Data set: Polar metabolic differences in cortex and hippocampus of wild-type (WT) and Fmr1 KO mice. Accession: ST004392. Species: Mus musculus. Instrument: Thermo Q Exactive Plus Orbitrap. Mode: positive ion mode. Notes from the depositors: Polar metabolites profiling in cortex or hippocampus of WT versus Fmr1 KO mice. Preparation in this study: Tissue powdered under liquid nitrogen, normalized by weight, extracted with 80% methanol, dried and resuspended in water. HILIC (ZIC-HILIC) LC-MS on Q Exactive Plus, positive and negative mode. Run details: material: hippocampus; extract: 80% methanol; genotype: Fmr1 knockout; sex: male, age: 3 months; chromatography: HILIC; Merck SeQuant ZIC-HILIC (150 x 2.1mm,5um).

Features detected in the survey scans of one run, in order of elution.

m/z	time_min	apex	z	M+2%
163.133	7.68	2.2e5	-	-
829.832	7.68	1.6e5	-	-
146.165	7.68	1.2e5	-	-
349.117	7.70	1.0e6	-	-
176.128	7.70	9.4e5	-	-
219.098	7.70	7.3e5	-	-
175.090	7.70	4.0e5	-	-
247.140	7.70	3.8e5	-	-
314.084	7.70	3.5e5	-	-
260.171	7.70	3.2e5	-	-
639.758	7.70	2.7e5	-	-
351.158	7.70	2.7e5	-	-
202.180	7.70	1.6e5	-	-
252.144	7.70	1.1e5	-	-
174.076	7.73	1.1e6	-	-
362.101	7.73	8.2e5	1	-
183.086	7.73	4.5e5	-	-
115.123	7.73	3.9e5	-	-
290.134	7.73	3.7e5	-	-
205.118	7.73	3.7e5	-	-
128.071	7.73	3.6e5	-	-
129.055	7.73	3.1e5	-	-
192.087	7.73	2.2e5	-	-
276.191	7.75	1.0e6	-	-
114.066	7.75	9.8e5	-	-
746.467	7.77	1.1e6	-	-
333.569	7.77	7.7e5	-	-
688.816	7.77	6.5e5	-	-
639.974	7.77	2.9e5	-	-
296.066	7.77	2.7e5	-	-
688.114	7.77	2.6e5	-	-
74.014	7.77	2.2e5	-	-
346.124	7.77	1.6e5	-	-
191.098	7.77	1.3e5	-	-
362.083	7.80	1.1e6	-	-
311.116	7.80	1.1e6	-	-
688.971	7.80	1.1e6	-	-
746.384	7.80	9.7e5	-	-
746.217	7.80	8.4e5	-	-
689.279	7.80	7.9e5	-	-
258.067	7.80	6.2e5	-	-
86.097	7.80	5.9e5	-	-
114.055	7.80	5.7e5	-	-
355.170	7.80	4.5e5	-	-
639.830	7.80	4.3e5	-	-
381.115	7.80	3.8e5	-	-
640.045	7.80	3.6e5	-	-
223.081	7.80	3.2e5	-	-
325.056	7.80	3.1e5	-	-
346.106	7.80	2.8e5	-	-
384.564	7.80	2.5e5	-	-
192.065	7.80	2.4e5	-	-
97.029	7.80	2.1e5	-	-
276.097	7.80	1.8e5	-	-
813.963	7.82	8.8e5	-	-
125.000	7.82	7.6e5	-	-
194.102	7.82	6.7e5	-	-
121.029	7.82	4.6e5	-	-
231.145	7.82	4.6e5	-	-
110.071	7.82	3.9e5	-	-
469.070	7.82	3.1e5	-	-
151.039	7.82	1.6e5	-	-
814.144	7.85	9.3e5	-	-
689.124	7.85	9.1e5	-	-
372.318	7.85	6.1e5	-	-
895.257	7.85	5.6e5	-	-
895.359	7.85	3.6e5	-	-
250.086	7.85	2.5e5	-	-
187.060	7.85	2.5e5	-	-
343.164	7.89	9.0e5	-	-
688.894	7.89	6.8e5	-	-
256.081	7.89	4.0e5	-	-
361.087	7.89	3.0e5	-	-
262.102	7.92	5.2e5	-	-
258.132	7.92	4.9e5	-	-
258.080	7.92	4.9e5	-	-
813.870	7.94	3.7e5	-	-
345.077	7.94	3.4e5	-	-
895.458	7.99	3.2e5	-	-
332.561	8.01	7.5e5	-	-
249.155	8.03	4.6e5	-	-
605.172	8.06	3.4e5	-	-
826.200	8.08	5.7e5	-	-
265.151	8.10	5.8e5	-	-
651.318	8.10	5.5e5	-	-
520.249	8.10	5.1e5	-	-
736.241	8.10	3.7e5	-	-
87.056	8.15	1.1e6	-	-
795.183	8.20	9.8e5	1	-
154.058	8.20	9.3e5	-	-
87.079	8.20	9.0e5	-	-
115.064	8.20	6.2e5	-	-
132.051	8.25	9.9e5	-	-
742.279	8.25	7.9e5	-	-
72.056	8.27	6.6e5	-	-
92.060	8.27	2.7e5	-	-
132.105	8.34	1.0e6	-	-
746.466	8.34	7.8e5	-	-
230.096	8.41	1.0e6	-	-
130.044	8.41	9.1e5	-	-
332.561	8.41	6.5e5	-	-
723.112	8.41	5.8e5	-	-
169.058	8.41	5.4e5	-	-
632.134	8.43	5.7e5	-	-
598.099	8.43	5.2e5	-	-
257.091	8.43	4.5e5	-	-
382.105	8.43	2.7e5	-	-
147.089	8.46	7.1e5	-	-
147.066	8.46	4.2e5	-	-
128.082	8.46	3.1e5	-	-
95.013	8.46	3.0e5	-	-
126.037	8.48	3.9e5	-	-
131.118	8.48	3.6e5	-	-
235.041	8.48	2.9e5	-	-
189.123	8.50	7.8e5	-	-
126.007	8.50	5.3e5	-	-
173.092	8.50	4.5e5	-	-
139.123	8.50	4.2e5	-	-
899.158	8.50	3.8e5	-	-
126.035	8.50	3.0e5	-	-
367.149	8.53	1.0e6	-	-
131.047	8.53	9.1e5	-	-
160.108	8.53	5.7e5	-	-
278.124	8.53	5.0e5	-	-
485.070	8.53	4.5e5	-	-
757.149	8.53	3.8e5	-	-
251.069	8.53	3.5e5	-	-
610.084	8.53	3.3e5	-	-
167.048	8.55	8.4e5	-	-
171.076	8.55	5.7e5	-	-
110.007	8.55	4.8e5	-	-
112.040	8.55	4.0e5	-	-
934.164	8.55	3.9e5	-	-
74.061	8.55	3.7e5	-	-
130.041	8.55	3.6e5	-	-
130.098	8.55	2.4e5	-	-
898.165	8.57	6.7e5	-	-
128.046	8.57	4.1e5	-	-
518.092	8.57	3.0e5	-	-
112.023	8.57	2.7e5	-	-
130.060	8.57	2.6e5	-	-
152.038	8.60	4.1e5	-	-
76.022	8.60	3.3e5	-	-
172.060	8.62	5.5e5	-	-
126.031	8.62	5.3e5	-	-
689.201	8.62	5.0e5	-	-
92.037	8.62	4.3e5	-	-
979.169	8.62	3.4e5	-	-
177.039	8.62	2.9e5	-	-
171.080	8.62	1.9e5	-	-
252.040	8.64	1.1e6	-	-
104.066	8.64	8.6e5	-	-
202.071	8.64	5.7e5	-	-
354.099	8.64	4.8e5	-	-
854.156	8.64	4.7e5	-	-
125.977	8.64	2.7e5	-	-
808.148	8.67	8.5e5	1	42
729.142	8.67	7.8e5	-	-
773.131	8.67	5.9e5	-	-
245.059	8.67	5.4e5	-	-
210.087	8.67	5.0e5	-	-
126.012	8.67	3.5e5	-	-
898.146	8.67	3.5e5	-	-
558.119	8.67	3.4e5	-	-
184.054	8.67	3.4e5	-	-
87.057	8.67	3.2e5	-	-
434.102	8.67	3.0e5	-	-
181.044	8.67	2.5e5	-	-
144.011	8.67	1.9e5	-	-
648.118	8.69	9.5e5	-	-
425.044	8.69	4.8e5	-	-
756.800	8.69	3.9e5	-	-
273.075	8.71	1.1e6	-	-
308.072	8.71	8.9e5	-	-
433.105	8.71	8.0e5	-	-
162.022	8.71	6.9e5	-	-
933.161	8.71	5.7e5	-	-
148.004	8.71	5.7e5	-	-
398.089	8.71	5.2e5	-	-
291.064	8.71	4.6e5	-	-
76.022	8.71	4.4e5	-	-
308.114	8.71	4.3e5	-	-
104.060	8.71	4.1e5	-	-
142.032	8.71	3.5e5	-	-
539.030	8.71	2.0e5	-	-
87.038	8.71	2.0e5	-	-
298.096	8.74	7.0e5	-	-
104.081	8.74	4.1e5	-	-
559.117	8.74	4.1e5	-	-
70.037	8.74	4.0e5	-	-
756.716	8.74	2.5e5	-	-
87.049	8.74	1.8e5	-	-
308.146	8.74	1.6e5	-	-
384.114	8.76	6.4e5	-	-
443.134	8.76	5.5e5	-	-
116.017	8.76	3.1e5	-	-
591.106	8.76	3.0e5	-	-
865.202	8.76	2.1e5	-	-
82.066	8.76	1.8e5	-	-
148.054	8.79	8.6e5	-	-
